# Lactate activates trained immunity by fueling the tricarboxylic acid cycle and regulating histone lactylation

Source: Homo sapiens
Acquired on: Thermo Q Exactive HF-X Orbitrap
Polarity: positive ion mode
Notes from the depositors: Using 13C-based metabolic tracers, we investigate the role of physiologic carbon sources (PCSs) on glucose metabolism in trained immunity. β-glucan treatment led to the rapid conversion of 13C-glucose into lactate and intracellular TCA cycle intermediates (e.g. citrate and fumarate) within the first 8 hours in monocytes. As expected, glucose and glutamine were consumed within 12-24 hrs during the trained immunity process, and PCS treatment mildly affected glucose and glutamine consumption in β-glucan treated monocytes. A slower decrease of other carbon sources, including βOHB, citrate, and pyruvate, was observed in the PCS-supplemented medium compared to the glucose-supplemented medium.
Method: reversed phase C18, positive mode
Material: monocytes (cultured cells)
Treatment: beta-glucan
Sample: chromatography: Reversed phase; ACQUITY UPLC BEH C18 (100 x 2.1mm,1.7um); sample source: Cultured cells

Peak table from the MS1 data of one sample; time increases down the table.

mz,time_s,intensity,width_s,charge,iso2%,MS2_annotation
88.0756,450,9.7e6,9,-,-,
91.0389,453,1.2e6,23,-,-,
103.0753,453,5.5e5,7,-,-,
88.0756,455,1.0e7,7,1,-,
87.0805,455,1.2e6,10,-,-,
88.0756,458,1.1e7,7,1,-,
73.0648,458,2.1e6,6,-,-,
91.0389,462,1.0e6,3,-,-,
87.0805,462,1.0e6,3,-,-,
88.0756,463,1.0e7,6,-,-,
103.0753,465,5.3e5,5,-,-,
88.0756,467,1.1e7,6,-,-,
87.0805,467,1.2e6,8,-,-,
91.0389,467,1.1e6,15,-,-,
73.0648,468,2.1e6,15,-,-,
140.9617,468,4.5e5,27,-,-,
91.0389,471,1.1e6,6,-,-,
114.0662,474,7.2e5,8,-,-,
103.0753,474,5.3e5,12,-,-,
73.0648,478,2.1e6,7,-,-,
87.0805,478,1.2e6,7,1,48,
118.0863,478,6.0e5,10,-,-,
88.0756,481,1.1e7,5,1,-,
140.9617,481,5.3e5,6,-,-,
73.0648,486,2.2e6,14,-,-,
87.0805,486,1.6e6,17,1,-,
114.0662,486,6.8e5,19,-,-,
75.0441,486,4.8e5,11,-,-,
103.0753,488,5.1e5,14,-,-,
88.0756,489,1.2e7,18,-,-,
73.0648,489,2.2e6,10,-,-,
75.0441,491,5.7e5,5,-,-,
87.0805,494,1.5e6,8,1,-,
118.0862,494,6.2e5,20,-,-,
73.0647,495,2.4e6,6,-,-,
75.0440,495,6.5e5,8,-,-,
140.9617,495,5.5e5,14,1,-,
91.0389,499,1.1e6,11,-,-,
88.0756,501,1.2e7,18,1,-,
73.0648,504,2.5e6,18,-,-,
87.0805,506,2.5e6,15,1,-,
75.0440,506,9.9e5,11,-,-,
73.0648,508,2.7e6,8,-,-,
91.0389,508,1.0e6,16,-,-,
105.0335,508,4.7e5,8,-,-,
88.0756,512,1.4e7,9,-,-,
75.0441,512,1.2e6,13,-,-,
149.0233,514,3.3e6,7,-,-,
87.0805,514,3.1e6,6,-,-,
73.0648,514,3.0e6,9,-,-,
140.9617,514,6.0e5,20,-,-,
101.0961,515,6.4e5,20,-,-,
88.0756,517,1.4e7,5,-,-,
87.0805,519,4.1e6,7,1,-,
73.0648,519,3.7e6,9,-,-,
91.0390,519,1.1e6,11,-,-,
103.0753,519,4.9e5,40,-,-,
88.0756,521,1.5e7,7,-,-,
88.0756,524,1.4e7,14,-,-,
87.0805,524,4.4e6,9,-,-,
73.0648,524,3.6e6,9,1,-,
75.0441,526,1.5e6,16,-,-,
87.0805,528,4.7e6,7,-,-,
101.0961,528,1.0e6,11,-,-,
73.0648,530,3.5e6,7,1,-,
75.0440,531,1.7e6,11,-,-,
88.0756,533,1.5e7,15,-,-,
111.1168,535,5.3e5,7,-,-,C8H15+
87.0804,537,6.1e6,11,1,-,
101.0960,537,1.4e6,11,-,-,
73.0648,541,3.9e6,7,-,-,
88.0756,543,1.5e7,9,1,-,
101.0961,543,1.6e6,11,1,-,
87.0804,546,7.2e6,7,-,-,
88.0756,548,1.6e7,13,1,-,
101.0960,548,2.1e6,9,-,-,
110.0576,548,6.4e5,18,1,-,
140.9617,548,4.9e5,9,-,-,
87.0804,550,8.1e6,7,1,10,
73.0648,552,4.5e6,15,1,-,
101.0960,552,2.6e6,8,-,-,
75.0440,552,2.4e6,18,-,-,
91.0389,552,9.6e5,35,-,-,
110.0577,552,7.8e5,10,1,-,
87.0804,553,9.4e6,6,1,-,
73.0647,555,4.5e6,7,1,-,
75.0440,555,2.3e6,7,-,-,
119.0855,557,4.5e5,3,-,-,
88.0756,558,1.7e7,11,-,-,
73.0648,558,5.0e6,4,-,-,
75.0440,558,2.5e6,7,-,-,
73.0648,559,4.6e6,3,-,-,
87.0804,560,8.9e6,6,1,-,
87.0804,562,9.3e6,7,1,5,
75.0440,562,2.3e6,3,-,-,
88.0833,562,5.3e5,4,-,-,
73.0648,563,4.6e6,3,-,-,
88.0756,564,1.3e7,7,1,-,
87.0804,564,9.4e6,6,1,5,
88.0756,568,1.7e7,10,1,-,
87.0804,568,1.1e7,11,1,8,
73.0648,568,5.2e6,12,-,-,
75.0440,568,2.8e6,11,1,-,
110.0576,568,6.8e5,10,-,-,
101.0960,572,3.2e6,14,-,-,
91.0389,573,7.0e5,5,-,-,
73.0648,574,4.1e6,4,1,-,
75.0440,576,2.5e6,3,-,-,
88.0756,577,1.5e7,6,-,-,
75.0440,578,2.5e6,3,-,-,
88.0756,579,1.7e7,10,1,-,
75.0440,579,2.6e6,4,-,-,
87.0804,580,1.3e7,10,1,8,
104.1069,580,6.1e5,9,1,-,
110.0576,582,9.3e5,7,1,-,
91.0389,582,7.0e5,11,-,-,
145.9544,582,4.6e5,8,-,-,
88.0756,583,2.0e7,5,1,-,
87.0805,583,1.4e7,6,1,7,
73.0648,583,6.5e6,10,1,-,
101.0961,583,4.3e6,10,-,-,
75.0440,583,3.8e6,5,-,-,
87.0804,587,1.2e7,5,1,-,
95.0855,587,8.7e5,3,1,-,
81.0699,587,4.5e5,6,1,-,
101.0961,588,3.5e6,3,-,-,
75.0440,588,2.8e6,10,-,-,
87.0805,588,1.2e7,3,1,-,
88.0756,588,1.1e7,4,-,-,
91.0389,588,5.9e5,7,-,-,
114.0662,589,5.4e5,14,-,-,
101.0961,590,3.6e6,4,-,-,
88.0756,592,1.6e7,8,-,-,
87.0804,592,1.2e7,7,1,-,
73.0648,592,5.0e6,7,-,-,
101.0960,592,4.0e6,5,-,-,
73.0648,595,4.6e6,8,-,-,
101.0961,595,3.4e6,4,-,-,
87.0804,596,1.1e7,6,1,-,
88.0756,597,2.0e7,5,-,-,
87.0804,597,1.4e7,7,1,-,
101.0961,597,4.2e6,5,1,-,
104.1069,597,6.0e5,6,1,-,
75.0440,601,2.9e6,6,-,-,
88.0833,602,5.3e5,5,-,-,
73.0648,602,4.2e6,4,-,-,
114.0662,602,5.0e5,25,-,-,
88.0833,603,5.2e5,9,-,-,
88.0756,607,2.5e7,7,1,-,
73.0648,607,5.6e6,8,-,-,
75.0440,609,3.5e6,18,-,-,
88.0756,610,2.3e7,9,1,-,
110.0576,610,1.2e6,10,-,-,
73.0648,612,5.3e6,5,1,-,
74.0600,612,5.7e5,24,-,-,
88.0756,614,2.5e7,16,1,-,
73.0648,617,6.2e6,9,-,-,
87.0804,619,1.5e7,23,1,7,
101.0961,619,4.7e6,25,-,-,
110.0576,624,1.4e6,15,-,-,
101.0084,624,9.7e5,26,-,-,
88.0756,626,2.6e7,10,1,-,
87.0805,626,1.4e7,7,-,-,
88.0756,627,2.5e7,7,1,-,
75.0440,627,3.3e6,7,-,-,
145.9544,629,5.4e5,81,-,-,
131.9613,629,4.9e5,10,-,-,
91.0389,629,4.8e5,51,-,-,
87.0804,631,1.4e7,5,1,10,
75.0440,631,3.7e6,7,-,-,
74.0600,631,6.3e5,7,1,-,
88.0756,633,2.9e7,7,1,-,
73.0648,633,6.0e6,19,1,-,
101.0961,633,5.1e6,24,1,-,
101.0084,634,9.7e5,21,-,-,
88.0756,638,2.9e7,10,1,-,
87.0804,638,1.6e7,10,-,-,
110.0576,638,1.6e6,17,1,-,
74.0600,638,6.7e5,22,-,-,
116.9859,638,5.7e5,29,-,-,
75.0441,640,3.0e6,9,-,-,
73.0648,643,5.3e6,15,-,-,
88.0756,645,2.7e7,12,1,-,
87.0805,645,1.4e7,14,1,8,
101.0961,645,4.5e6,7,-,-,
101.0084,645,1.1e6,10,-,-,
75.0440,646,3.1e6,7,-,-,
110.0576,646,1.2e6,5,-,-,
150.1124,646,4.7e5,26,-,-,
101.0961,650,4.1e6,8,-,-,
114.0662,650,5.6e5,40,1,15,
73.0648,653,4.6e6,9,-,-,
89.0788,653,1.2e6,10,-,-,
75.0441,657,3.1e6,9,-,-,
89.0790,657,1.2e6,14,-,-,
73.0648,660,4.6e6,7,1,-,
88.0756,662,2.5e7,14,-,-,
101.0961,662,4.2e6,23,-,-,
87.0805,664,1.3e7,15,1,-,
73.0648,664,5.1e6,7,1,-,
